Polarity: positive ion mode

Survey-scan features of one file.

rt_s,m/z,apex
540,332.332,1.7e4
540,140.999,8.9e3
540,312.326,8.5e3
540,316.931,8.1e3
540,310.311,6.7e3
540,280.095,4.7e3
541,217.107,1.2e4
541,139.097,3.3e3
541,804.555,3.2e3
541,784.580,3.2e3
542,152.118,3.6e3
542,357.141,3.5e3
543,455.318,3.9e3
545,383.200,3.3e3
545,783.564,3.3e3
545,229.139,7.3e3
546,383.207,3.0e3
547,783.567,3.3e3
547,236.070,4.1e3
548,190.957,4.0e3
548,383.200,3.1e3
551,279.092,1.2e4
551,270.279,3.4e3
553,220.026,6.1e3
553,229.142,7.9e3
553,270.279,3.2e3
554,177.112,3.0e3
554,217.104,1.2e4
554,248.059,3.6e3
555,102.091,4.5e3
558,780.548,4.0e3
560,248.059,3.5e3
560,217.104,1.1e4
562,188.958,4.2e3
563,217.104,1.2e4
566,236.070,4.2e3
566,780.553,3.5e3
566,429.373,1.1e4
566,494.315,3.1e3
567,429.368,1.0e4
567,576.404,5.2e3
568,236.073,4.0e3
569,261.130,1.0e4
570,332.331,1.5e4
570,338.344,1.4e4
570,312.327,1.3e4
570,310.310,1.0e4
570,316.929,7.7e3
570,167.993,7.3e3
570,393.210,7.1e3
570,140.997,6.2e3
570,122.096,4.3e3
570,280.094,4.0e3
571,166.106,9.8e3
571,236.070,5.1e3
571,494.312,3.7e3
571,760.581,1.0e4
571,758.566,5.8e3
571,359.239,5.8e3
571,780.548,4.0e3
571,357.138,3.8e3
571,783.565,3.3e3
571,230.141,3.2e3
571,217.104,1.4e4
571,199.189,4.8e3
571,620.430,4.4e3
571,248.059,3.4e3
572,229.139,8.6e3
572,494.321,3.2e3
572,406.261,3.1e3
572,786.596,3.7e3
573,808.577,3.3e3
573,279.092,1.3e4
573,229.142,9.2e3
573,450.289,3.5e3
574,199.186,4.8e3
574,808.578,3.7e3
574,247.167,3.3e3
574,166.106,9.8e3
575,177.113,3.1e3
575,620.436,4.0e3
576,124.202,7.3e3
577,217.107,1.3e4
577,165.115,4.7e3
577,247.167,3.3e3
578,190.108,3.3e3
578,406.264,3.2e3
580,450.289,3.4e3
581,494.315,3.4e3
582,248.052,4.0e3
583,413.262,4.7e3
584,450.294,3.0e3
585,245.099,3.2e3
585,236.070,5.3e3
586,808.585,3.1e3
586,761.580,3.1e3
588,349.180,3.3e3
588,217.107,1.4e4
589,217.104,1.4e4
589,220.023,5.8e3
590,247.167,3.3e3
590,177.113,3.0e3
590,236.073,5.1e3
592,416.364,7.0e3
592,247.167,3.5e3
593,359.244,4.6e3
594,248.055,3.8e3
595,218.148,3.1e3
596,229.142,8.7e3
597,217.107,1.4e4
597,220.023,5.6e3
597,247.167,3.7e3
598,783.571,3.1e3
598,190.108,3.2e3
600,218.921,1.4e4
600,141.000,9.6e3
600,316.928,7.9e3
600,167.991,5.5e3
600,318.929,4.7e3
601,488.356,4.9e3
602,220.026,5.8e3
602,229.142,9.8e3
602,248.059,3.8e3
602,808.579,3.4e3
605,152.118,3.4e3
606,220.023,6.5e3
606,245.099,3.5e3
606,248.055,3.8e3
606,406.267,3.6e3
607,109.076,7.7e3
607,229.142,1.0e4
608,123.092,1.6e4
609,248.059,3.7e3
609,808.582,3.0e3
609,247.167,4.3e3
609,349.180,3.6e3
609,245.102,3.2e3
610,137.107,4.9e3
611,230.141,3.3e3
611,218.151,4.0e3
611,406.263,3.4e3
612,620.434,4.2e3
612,261.130,1.4e4
613,576.409,5.8e3
613,220.026,5.6e3
614,229.139,9.5e3
614,217.104,1.6e4
614,247.163,4.4e3
615,139.097,3.2e3
615,105.954,5.1e3
616,190.107,3.6e3
621,220.023,4.7e3
622,229.139,8.6e3
622,218.148,3.4e3
624,217.104,1.5e4
625,248.059,3.5e3
625,248.055,3.7e3
625,229.142,8.3e3
626,430.918,3.3e3
626,247.163,3.3e3
628,220.026,5.5e3
629,164.118,4.3e3
630,141.001,1.4e4
630,393.211,8.9e3
630,167.993,7.2e3
630,315.080,3.4e3
631,111.091,1.6e4
631,150.102,8.2e3
631,274.273,4.1e3
631,758.567,3.5e3
631,786.599,3.1e3
631,139.098,3.1e3
631,126.066,3.1e3
632,97.075,1.1e4
633,199.188,5.1e3
634,185.114,1.1e4
634,247.163,4.0e3
634,437.193,9.0e3
634,254.141,5.4e3
634,338.341,4.9e3
635,229.142,1.5e4
635,149.931,1.5e4
635,121.966,1.3e4
635,145.265,1.3e4
635,301.073,9.7e3
635,447.902,9.4e3
635,326.875,8.6e3
635,441.296,8.0e3
635,425.213,7.7e3
635,337.102,5.1e3
635,455.313,3.9e3
635,517.386,3.3e3
635,359.239,1.9e4
635,236.070,1.7e4
635,713.444,1.2e4
635,138.103,1.1e4
635,532.385,1.1e4
635,218.148,9.8e3
635,189.113,9.3e3
635,204.123,6.8e3
635,191.129,5.9e3
635,177.113,5.8e3
635,488.357,5.7e3
635,243.941,5.0e3
635,175.096,4.5e3
635,561.414,4.3e3
635,515.887,4.2e3
635,651.863,4.0e3
635,583.878,3.9e3
635,379.913,3.5e3
635,719.855,3.4e3
635,148.087,1.6e4
635,576.410,1.3e4
635,620.436,9.4e3
635,664.460,6.9e3
635,207.124,6.6e3
635,162.102,6.4e3
635,190.107,4.6e3
635,708.489,3.7e3
635,295.163,3.1e3
636,163.097,1.2e4
636,213.114,5.6e3
636,352.895,5.6e3
636,764.546,2.0e4
636,826.558,1.9e4
636,797.517,1.6e4
636,328.899,1.5e4
636,896.539,1.4e4
636,721.475,1.3e4
636,802.541,1.2e4
636,344.300,1.1e4
636,860.614,1.1e4
636,858.581,9.8e3
636,866.512,7.8e3
636,803.522,7.1e3
636,729.584,6.3e3
636,458.855,1.9e4
636,257.939,1.8e4
636,390.776,1.4e4
636,776.554,1.4e4
636,717.585,1.1e4
636,752.056,1.1e4
636,529.726,1.1e4
636,346.259,1.1e4
636,800.520,1.0e4
636,822.639,1.0e4
636,364.261,9.7e3
636,856.565,9.0e3
636,764.054,8.4e3
636,402.765,8.3e3
636,894.537,7.0e3
636,773.501,5.8e3
636,404.787,1.8e4
636,381.739,1.8e4
636,143.981,1.7e4
636,339.219,1.6e4
636,797.623,1.6e4
636,387.265,1.5e4
636,405.790,1.5e4
636,736.586,1.4e4
636,223.990,1.4e4
636,753.543,1.4e4
636,331.842,1.3e4
636,605.549,1.3e4
636,700.528,1.3e4
636,416.781,1.2e4
636,218.911,1.2e4
636,234.883,1.2e4
636,394.748,1.0e4
636,490.812,9.9e3
636,473.724,9.9e3
636,361.272,9.2e3
636,599.500,8.8e3
636,382.747,8.4e3
636,625.514,7.8e3
636,417.795,7.5e3
636,399.977,7.4e3
636,701.541,7.0e3
636,716.516,6.5e3
636,485.728,5.9e3
636,523.213,5.9e3
636,747.486,5.8e3
636,433.807,5.6e3
636,432.276,5.4e3
636,424.272,5.1e3
637,242.913,1.5e4
637,408.771,1.4e4
637,575.500,1.2e4
637,294.835,1.2e4
637,472.732,1.1e4
637,601.520,1.1e4
637,173.928,8.6e3
637,599.493,8.5e3
637,380.268,8.2e3
637,925.506,7.5e3
637,471.721,5.3e3
637,299.889,1.2e4
637,463.259,1.2e4
637,167.986,1.2e4
637,347.817,1.1e4
637,303.885,9.6e3
637,481.236,7.6e3
637,335.166,7.3e3
637,472.236,4.4e3
637,407.755,1.4e4
637,629.549,7.1e3
637,200.971,5.0e3
637,135.991,3.8e3
638,182.961,1.3e4
638,91.504,1.2e4
638,126.970,1.2e4
638,99.513,9.7e3
638,108.960,8.2e3
638,243.919,6.3e3
638,100.510,4.6e3
638,177.955,4.4e3
638,133.927,1.3e4
638,186.956,1.2e4
638,117.959,6.5e3
638,266.939,6.1e3
638,209.939,5.4e3
638,204.888,4.7e3
638,213.889,3.7e3
638,342.838,3.3e3
638,247.167,1.9e4
638,118.065,1.4e4
638,278.891,1.4e4
638,125.082,1.3e4
638,68.994,1.2e4
638,197.916,1.0e4
638,149.083,7.7e3
638,201.975,5.9e3
638,184.985,4.9e3
638,296.860,4.6e3
638,293.856,4.3e3
638,227.945,3.8e3
638,382.783,3.3e3
639,156.041,8.9e3
639,156.986,8.8e3
639,231.907,8.4e3
639,258.887,1.2e4
639,61.008,1.1e4
639,98.513,8.0e3
639,256.951,4.9e3
639,134.069,3.4e3
639,294.866,3.2e3
639,99.986,3.4e3
640,259.892,4.4e3
640,82.014,7.9e3
640,149.956,7.8e3
640,136.462,4.9e3
640,167.549,4.6e3
640,275.888,1.8e4
640,276.895,9.3e3
640,265.903,5.1e3
640,217.955,3.5e3
641,154.005,5.3e3
641,189.962,5.2e3
641,278.024,3.4e3
641,248.900,7.4e3
641,73.532,6.0e3
641,123.040,1.7e4
641,392.815,1.3e4
641,126.102,7.2e3
641,244.946,6.0e3
642,236.939,1.1e4
642,176.971,8.6e3
642,148.976,7.0e3
642,56.966,4.8e3
642,257.975,4.6e3
642,89.941,5.4e3
642,325.870,4.6e3
642,372.870,4.0e3
642,216.950,3.5e3
642,315.880,4.1e3
642,297.875,9.9e3
642,344.872,4.7e3
642,209.944,3.9e3
642,255.010,3.2e3
643,191.941,6.6e3
643,338.900,3.3e3
643,233.965,3.1e3
643,171.992,1.8e4
643,282.903,3.9e3
644,218.151,5.3e3
645,278.030,3.1e3
645,203.917,3.1e3
645,272.933,6.2e3
645,168.024,4.7e3
645,176.553,4.1e3
646,156.965,3.3e3
646,279.913,3.7e3
647,302.928,7.7e3
647,322.871,3.2e3
647,115.978,6.1e3
647,102.013,3.5e3
647,363.895,3.3e3
647,218.151,5.3e3
648,218.974,1.4e4
648,276.895,8.9e3
